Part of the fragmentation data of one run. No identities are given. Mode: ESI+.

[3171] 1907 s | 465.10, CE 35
{"mass": [303.09], "intensity": [100]}

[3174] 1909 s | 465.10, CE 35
{"mass": [303.07], "intensity": [100]}

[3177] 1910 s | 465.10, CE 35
{"mass": [303.08], "intensity": [100]}

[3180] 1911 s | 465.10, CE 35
{"mass": [303.10], "intensity": [100]}

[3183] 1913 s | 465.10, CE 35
{"mass": [303.11], "intensity": [100]}

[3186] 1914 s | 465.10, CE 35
{"mass": [303.08], "intensity": [100]}

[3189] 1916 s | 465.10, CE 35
{"mass": [303.10], "intensity": [100]}

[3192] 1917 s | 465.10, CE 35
{"mass": [303.08], "intensity": [100]}

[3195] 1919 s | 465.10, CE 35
{"mass": [303.10], "intensity": [100]}

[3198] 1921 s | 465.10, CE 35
{"mass": [303.08, 446.99], "intensity": [100, 1]}

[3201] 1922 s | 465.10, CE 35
{"mass": [303.09, 447.15], "intensity": [100, 2]}

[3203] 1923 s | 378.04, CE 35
{"mass": [309.97], "intensity": [100]}

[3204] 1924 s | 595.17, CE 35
{"mass": [559.22, 287.11, 577.26, 449.01, 551.22, 541.28, 463.09, 511.20, 434.22, 383.26], "intensity": [100, 81, 69, 35, 31, 21, 18, 17, 14, 13]}

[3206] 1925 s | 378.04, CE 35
{"mass": [309.96], "intensity": [100]}

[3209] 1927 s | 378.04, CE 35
{"mass": [309.97], "intensity": [100]}

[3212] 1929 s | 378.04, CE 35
{"mass": [309.98], "intensity": [100]}

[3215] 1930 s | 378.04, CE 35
{"mass": [309.97], "intensity": [100]}

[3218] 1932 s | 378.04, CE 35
{"mass": [309.99], "intensity": [100]}

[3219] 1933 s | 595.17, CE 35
{"mass": [462.97, 301.14, 559.14, 577.21, 433.11, 551.32, 287.07, 541.18, 511.17, 449.14], "intensity": [100, 37, 33, 20, 16, 6, 6, 4, 4, 4]}

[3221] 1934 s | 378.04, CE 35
{"mass": [309.98], "intensity": [100]}

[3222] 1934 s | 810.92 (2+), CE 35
{"mass": [736.60, 680.06, 788.13, 1164.49, 722.63, 666.11, 1165.51, 793.19, 737.46, 1065.50], "intensity": [100, 52, 19, 16, 14, 14, 9, 9, 8, 7]}

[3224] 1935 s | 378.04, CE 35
{"mass": [310.01], "intensity": [100]}

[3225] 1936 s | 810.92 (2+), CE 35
{"mass": [736.32, 736.98, 679.80, 680.49, 1164.55, 788.14, 722.66, 665.85, 1165.52, 793.24], "intensity": [100, 98, 57, 51, 35, 32, 29, 18, 16, 15]}

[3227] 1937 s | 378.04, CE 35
{"mass": [309.99], "intensity": [100]}

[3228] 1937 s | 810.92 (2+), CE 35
{"mass": [736.59, 680.04, 788.13, 1164.54, 722.69, 1165.56, 665.87, 1065.54, 793.22, 1221.55], "intensity": [100, 55, 19, 17, 14, 10, 9, 8, 7, 7]}

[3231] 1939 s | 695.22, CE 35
{"mass": [677.22, 533.17, 519.40, 353.30, 651.30, 371.16, 515.18, 650.03, 447.45, 498.33], "intensity": [100, 82, 72, 63, 57, 35, 34, 32, 28, 26]}

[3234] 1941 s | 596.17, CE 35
{"mass": [287.09, 288.09, 450.03, 449.04, 560.24, 432.20, 433.95, 578.08, 559.10, 431.09], "intensity": [100, 82, 20, 16, 4, 3, 3, 2, 2, 2]}

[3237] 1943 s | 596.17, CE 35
{"mass": [287.10, 288.10, 449.05, 450.12, 432.16, 432.87, 431.15, 329.10, 433.87, 559.20], "intensity": [100, 61, 20, 15, 3, 2, 2, 2, 1, 1]}

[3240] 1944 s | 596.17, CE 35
{"mass": [287.08, 288.10, 449.05, 450.12, 431.08, 432.85, 433.95, 432.02, 329.11, 577.19], "intensity": [100, 56, 17, 14, 2, 2, 2, 1, 1, 1]}

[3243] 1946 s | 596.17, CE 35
{"mass": [287.13, 288.13, 449.07, 450.06, 432.10, 431.12, 329.19, 433.95, 432.92], "intensity": [100, 60, 17, 16, 2, 2, 2, 1, 1]}

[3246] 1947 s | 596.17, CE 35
{"mass": [287.12, 288.11, 449.06, 450.11, 432.06, 432.98, 431.04, 433.97, 329.06], "intensity": [100, 55, 16, 14, 2, 2, 2, 1, 1]}

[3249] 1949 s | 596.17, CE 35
{"mass": [287.06, 288.09, 449.05, 450.11, 431.16, 432.20, 329.13, 433.09], "intensity": [100, 58, 20, 15, 3, 2, 2, 2]}

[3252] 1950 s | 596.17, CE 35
{"mass": [287.12, 288.11, 449.03, 450.00, 432.17, 431.08, 433.08, 329.11, 434.03], "intensity": [100, 52, 16, 13, 2, 2, 2, 1, 1]}

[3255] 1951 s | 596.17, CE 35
{"mass": [287.10, 288.09, 449.09, 450.13, 432.15, 431.12, 329.09, 433.96, 433.05], "intensity": [100, 53, 18, 14, 2, 2, 2, 1, 1]}

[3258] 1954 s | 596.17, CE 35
{"mass": [287.10, 288.19, 449.02, 450.10, 432.22, 431.04, 434.01, 329.10, 559.21, 433.03], "intensity": [100, 52, 17, 15, 3, 2, 2, 1, 1, 1]}

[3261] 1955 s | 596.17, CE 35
{"mass": [287.12, 288.11, 450.02, 449.05, 432.11, 431.04, 433.91, 578.09, 560.14, 577.18], "intensity": [100, 66, 18, 16, 3, 2, 2, 2, 1, 1]}

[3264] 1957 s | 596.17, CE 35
{"mass": [287.10, 288.11, 450.11, 449.01, 432.20, 434.10, 560.19, 559.28, 578.29, 433.13], "intensity": [100, 86, 22, 15, 3, 3, 2, 2, 2, 2]}

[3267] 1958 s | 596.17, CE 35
{"mass": [288.15, 287.14, 450.04, 578.20, 560.27, 434.11, 449.08, 432.16, 577.50, 542.07], "intensity": [100, 94, 33, 12, 11, 11, 10, 7, 4, 4]}

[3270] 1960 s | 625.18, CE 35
{"mass": [607.28, 317.12, 413.38, 479.12, 395.25, 593.25, 381.10, 412.78, 471.32, 415.23], "intensity": [100, 59, 36, 29, 17, 12, 9, 5, 4, 4]}

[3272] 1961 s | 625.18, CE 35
{"mass": [317.06, 607.26, 479.11, 413.17, 395.28, 593.37, 381.31, 461.03, 462.99, 471.16], "intensity": [100, 53, 38, 21, 6, 4, 4, 4, 3, 3]}

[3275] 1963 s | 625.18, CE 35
{"mass": [317.12, 607.27, 479.03, 413.25, 395.29, 593.36, 461.03, 381.35, 589.20, 471.31], "intensity": [100, 53, 36, 18, 6, 5, 4, 3, 2, 2]}

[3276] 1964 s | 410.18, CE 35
{"mass": [231.11, 375.08, 273.15, 297.18, 393.00, 357.15, 321.15, 339.01, 255.20, 279.16], "intensity": [100, 8, 7, 7, 6, 5, 4, 4, 3, 1]}

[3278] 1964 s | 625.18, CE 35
{"mass": [317.18, 607.26, 479.11, 413.25, 395.24, 593.18, 461.17, 381.32, 463.02, 450.35], "intensity": [100, 45, 29, 20, 7, 4, 4, 3, 2, 2]}

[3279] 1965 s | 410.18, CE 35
{"mass": [231.11, 273.11, 297.20, 375.05, 392.89, 321.19, 357.16, 339.04, 255.14, 279.16], "intensity": [100, 7, 7, 7, 6, 5, 5, 4, 3, 1]}

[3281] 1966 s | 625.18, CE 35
{"mass": [317.07, 479.09, 607.27, 413.36, 461.19, 395.24, 463.02, 593.38, 359.09, 302.16], "intensity": [100, 20, 12, 5, 2, 2, 2, 1, 1, 1]}

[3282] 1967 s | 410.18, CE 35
{"mass": [231.08, 273.18, 375.00, 392.92, 297.19, 357.04, 321.19, 339.10, 255.17, 279.09], "intensity": [100, 8, 7, 7, 7, 6, 5, 4, 3, 1]}

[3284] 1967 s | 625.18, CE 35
{"mass": [317.08, 478.99, 607.25, 413.25, 461.15, 462.99], "intensity": [100, 18, 5, 3, 3, 1]}

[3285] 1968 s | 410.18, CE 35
{"mass": [231.12, 273.10, 375.12, 297.19, 392.98, 356.99, 321.09, 339.11, 255.11], "intensity": [100, 8, 8, 6, 6, 6, 5, 4, 3]}

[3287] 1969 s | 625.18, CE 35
{"mass": [317.11, 479.02, 607.34, 463.01, 461.17, 413.34, 359.13], "intensity": [100, 17, 4, 2, 2, 1, 1]}

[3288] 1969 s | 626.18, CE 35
{"mass": [318.11, 317.08, 607.27, 608.31, 413.18, 480.00, 414.26, 395.30, 593.32, 478.97], "intensity": [100, 75, 71, 43, 36, 27, 14, 11, 10, 8]}

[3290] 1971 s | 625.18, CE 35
{"mass": [317.09, 479.06, 607.32, 462.92, 461.08, 413.21, 302.17], "intensity": [100, 16, 3, 2, 2, 1, 1]}

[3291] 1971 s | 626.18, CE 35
{"mass": [318.12, 317.08, 607.28, 608.39, 480.08, 413.22, 478.96, 461.91, 414.30, 395.22], "intensity": [100, 84, 47, 25, 24, 22, 10, 7, 7, 7]}

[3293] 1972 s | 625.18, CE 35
{"mass": [317.09, 479.07, 607.36, 462.96, 461.08, 359.19, 413.34], "intensity": [100, 15, 5, 2, 2, 2, 1]}

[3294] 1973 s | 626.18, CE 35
{"mass": [317.08, 318.10, 607.28, 480.12, 608.27, 413.22, 478.94, 414.22, 395.21, 462.13], "intensity": [100, 100, 39, 25, 20, 18, 9, 5, 5, 4]}

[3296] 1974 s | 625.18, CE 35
{"mass": [317.12, 479.03, 607.28, 413.28, 462.84, 461.10, 359.19], "intensity": [100, 16, 5, 2, 2, 2, 1]}

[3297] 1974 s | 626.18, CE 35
{"mass": [318.09, 317.09, 607.27, 480.01, 413.21, 608.29, 479.06, 414.31, 395.22, 593.29], "intensity": [100, 89, 41, 25, 20, 19, 13, 6, 6, 5]}

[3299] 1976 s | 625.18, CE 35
{"mass": [317.10, 478.97, 607.33, 413.31, 462.88, 461.17, 359.18, 395.35, 302.08], "intensity": [100, 17, 8, 4, 2, 2, 1, 1, 1]}

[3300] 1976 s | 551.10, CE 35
{"mass": [303.08, 533.13, 345.10], "intensity": [100, 4, 3]}

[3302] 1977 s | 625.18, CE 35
{"mass": [317.08, 478.96, 607.30, 413.31, 395.23, 593.35, 462.83, 461.23, 381.29, 606.67], "intensity": [100, 17, 16, 6, 2, 2, 2, 2, 2, 2]}

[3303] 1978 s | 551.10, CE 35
{"mass": [303.10, 533.17, 345.17, 515.21], "intensity": [100, 4, 3, 1]}

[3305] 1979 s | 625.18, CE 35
{"mass": [317.07, 607.25, 478.97, 413.24, 395.34, 593.41, 461.21, 359.22, 381.14, 463.01], "intensity": [100, 27, 17, 11, 4, 3, 2, 2, 2, 2]}

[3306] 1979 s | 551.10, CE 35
{"mass": [303.08, 533.10, 345.11, 515.16], "intensity": [100, 6, 3, 1]}

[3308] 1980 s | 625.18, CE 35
{"mass": [607.25, 317.10, 413.20, 395.28, 479.00, 593.33, 381.25, 195.20, 450.37, 415.22], "intensity": [100, 68, 39, 14, 11, 9, 7, 3, 3, 3]}

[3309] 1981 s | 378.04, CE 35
{"mass": [309.95], "intensity": [100]}

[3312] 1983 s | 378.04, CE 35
{"mass": [309.97], "intensity": [100]}

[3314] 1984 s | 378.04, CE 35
{"mass": [309.96], "intensity": [100]}

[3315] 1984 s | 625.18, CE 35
{"mass": [607.26, 413.23, 395.31, 593.28, 381.30, 412.39, 450.22, 415.29, 195.15, 317.15], "intensity": [100, 46, 15, 10, 9, 5, 4, 3, 3, 3]}

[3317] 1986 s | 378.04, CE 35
{"mass": [309.99], "intensity": [100]}

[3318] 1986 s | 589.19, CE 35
{"mass": [545.31, 571.21, 427.12, 527.28, 544.52, 367.39, 559.17, 453.23, 503.18, 317.04], "intensity": [100, 94, 79, 33, 27, 25, 18, 17, 15, 13]}

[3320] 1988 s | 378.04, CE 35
{"mass": [310.00], "intensity": [100]}

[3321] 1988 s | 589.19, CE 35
{"mass": [427.21, 545.30, 571.37, 413.21, 527.20, 503.26, 543.27, 544.63, 559.13, 367.39], "intensity": [100, 92, 84, 28, 25, 17, 17, 16, 15, 14]}

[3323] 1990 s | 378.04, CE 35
{"mass": [309.98], "intensity": [100]}

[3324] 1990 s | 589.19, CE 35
{"mass": [427.12, 571.11, 545.42, 437.13, 559.32, 544.82, 413.15, 527.40, 317.20, 553.42], "intensity": [100, 73, 53, 22, 20, 19, 15, 13, 11, 11]}

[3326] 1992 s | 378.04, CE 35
{"mass": [309.99], "intensity": [100]}

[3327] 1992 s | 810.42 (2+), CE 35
{"mass": [736.35, 680.04, 737.00, 788.10, 1164.51, 722.60, 1165.58, 793.10, 665.90, 666.55], "intensity": [100, 86, 68, 32, 28, 24, 16, 14, 14, 12]}

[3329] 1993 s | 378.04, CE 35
{"mass": [309.99], "intensity": [100]}

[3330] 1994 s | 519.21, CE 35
{"mass": [501.15, 401.06, 472.95, 475.10, 457.09, 357.23, 343.16, 271.17, 339.23, 366.85], "intensity": [100, 99, 77, 61, 50, 39, 25, 18, 16, 16]}

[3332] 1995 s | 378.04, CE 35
{"mass": [309.96], "intensity": [100]}

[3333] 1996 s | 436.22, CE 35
{"mass": [374.18, 195.20, 418.11, 419.52, 364.16, 393.11, 408.18, 404.33, 401.00, 354.95], "intensity": [100, 32, 27, 20, 19, 17, 16, 14, 14, 13]}

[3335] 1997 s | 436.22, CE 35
{"mass": [374.23, 418.30, 195.09, 373.31, 376.20, 354.84, 292.24, 404.32, 422.34, 392.23], "intensity": [100, 86, 35, 26, 20, 17, 15, 15, 15, 11]}

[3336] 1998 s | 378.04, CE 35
{"mass": [309.98], "intensity": [100]}

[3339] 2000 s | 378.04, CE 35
{"mass": [309.98], "intensity": [100]}

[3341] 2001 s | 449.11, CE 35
{"mass": [287.09, 431.23, 353.11], "intensity": [100, 2, 1]}

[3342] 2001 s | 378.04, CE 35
{"mass": [309.96], "intensity": [100]}

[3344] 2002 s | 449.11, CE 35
{"mass": [287.08, 431.22], "intensity": [100, 1]}

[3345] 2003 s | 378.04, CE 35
{"mass": [309.96], "intensity": [100]}

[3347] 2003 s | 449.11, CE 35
{"mass": [287.08, 431.16], "intensity": [100, 2]}

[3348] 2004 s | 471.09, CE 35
{"mass": [309.09, 185.05, 443.13, 308.16, 453.19, 207.18, 389.82], "intensity": [100, 87, 7, 4, 2, 1, 1]}

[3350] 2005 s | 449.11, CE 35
{"mass": [287.06, 431.16], "intensity": [100, 1]}

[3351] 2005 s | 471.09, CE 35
{"mass": [185.07, 309.08, 443.13, 308.25, 427.22, 310.22], "intensity": [100, 92, 7, 5, 1, 1]}

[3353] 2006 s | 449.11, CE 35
{"mass": [287.10, 431.08], "intensity": [100, 1]}

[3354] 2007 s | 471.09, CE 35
{"mass": [309.07, 185.02, 443.23, 453.32], "intensity": [100, 99, 6, 2]}

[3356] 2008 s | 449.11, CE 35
{"mass": [287.09, 431.16], "intensity": [100, 1]}

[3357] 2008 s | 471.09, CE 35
{"mass": [309.04, 185.05, 443.06, 453.19, 427.27, 291.37, 207.21, 310.04], "intensity": [100, 95, 9, 2, 1, 1, 1, 1]}

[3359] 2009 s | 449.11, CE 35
{"mass": [287.08, 431.07], "intensity": [100, 1]}

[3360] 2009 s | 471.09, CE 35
{"mass": [185.02, 309.07, 443.16, 453.19, 291.20, 389.62], "intensity": [100, 97, 10, 3, 2, 1]}

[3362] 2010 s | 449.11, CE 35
{"mass": [287.09, 431.17], "intensity": [100, 1]}

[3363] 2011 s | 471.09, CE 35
{"mass": [309.10, 185.12, 443.14, 291.21, 453.25, 455.69, 427.27, 207.11], "intensity": [100, 97, 8, 4, 3, 1, 1, 1]}

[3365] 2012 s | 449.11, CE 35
{"mass": [287.11, 431.07], "intensity": [100, 2]}

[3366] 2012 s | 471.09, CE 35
{"mass": [309.03, 185.01, 291.30, 443.12, 453.25, 308.10, 427.18, 462.02, 293.14], "intensity": [100, 86, 6, 5, 5, 2, 2, 1, 1]}

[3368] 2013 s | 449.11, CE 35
{"mass": [287.09, 431.08], "intensity": [100, 2]}

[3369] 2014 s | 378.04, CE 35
{"mass": [309.97], "intensity": [100]}

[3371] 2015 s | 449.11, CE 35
{"mass": [287.08, 431.18, 353.12], "intensity": [100, 2, 1]}

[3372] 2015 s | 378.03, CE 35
{"mass": [309.96], "intensity": [100]}

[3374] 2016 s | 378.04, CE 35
{"mass": [309.98], "intensity": [100]}

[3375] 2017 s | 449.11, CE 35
{"mass": [287.12, 431.09, 383.11, 353.12, 329.05], "intensity": [100, 4, 2, 1, 1]}

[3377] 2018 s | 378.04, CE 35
{"mass": [309.96], "intensity": [100]}

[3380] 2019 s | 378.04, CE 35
{"mass": [309.97], "intensity": [100]}

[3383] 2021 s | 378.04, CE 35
{"mass": [309.97], "intensity": [100]}

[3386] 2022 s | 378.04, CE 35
{"mass": [309.96], "intensity": [100]}

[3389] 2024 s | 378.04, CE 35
{"mass": [309.99], "intensity": [100]}

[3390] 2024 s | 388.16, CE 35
{"mass": [334.98, 231.00, 213.07, 249.07, 353.01, 127.03, 317.11, 189.04, 248.17, 266.11], "intensity": [100, 71, 32, 27, 18, 14, 12, 8, 7, 6]}

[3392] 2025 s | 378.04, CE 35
{"mass": [309.97], "intensity": [100]}

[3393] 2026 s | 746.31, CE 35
{"mass": [711.21, 535.27, 702.35, 701.32, 728.38, 727.48, 517.00, 693.12, 584.21, 672.35], "intensity": [100, 15, 9, 8, 7, 7, 6, 3, 3, 3]}

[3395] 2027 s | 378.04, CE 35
{"mass": [309.97], "intensity": [100]}

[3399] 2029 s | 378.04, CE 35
{"mass": [309.97], "intensity": [100]}

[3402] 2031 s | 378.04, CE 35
{"mass": [309.97], "intensity": [100]}

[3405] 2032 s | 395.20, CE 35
{"mass": [275.16, 233.22, 185.10, 203.12, 377.19, 305.20, 351.27, 257.07, 335.26, 276.92], "intensity": [100, 92, 37, 17, 13, 11, 10, 7, 7, 5]}

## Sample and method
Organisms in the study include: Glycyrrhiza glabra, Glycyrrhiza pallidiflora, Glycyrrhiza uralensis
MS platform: LTQ-FT (Thermo Fisher Scientific)
Run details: isolate: KDRI2022_SE34_GP0001; organism: Glycyrrhiza pallidiflora; tissue: leaf
Study: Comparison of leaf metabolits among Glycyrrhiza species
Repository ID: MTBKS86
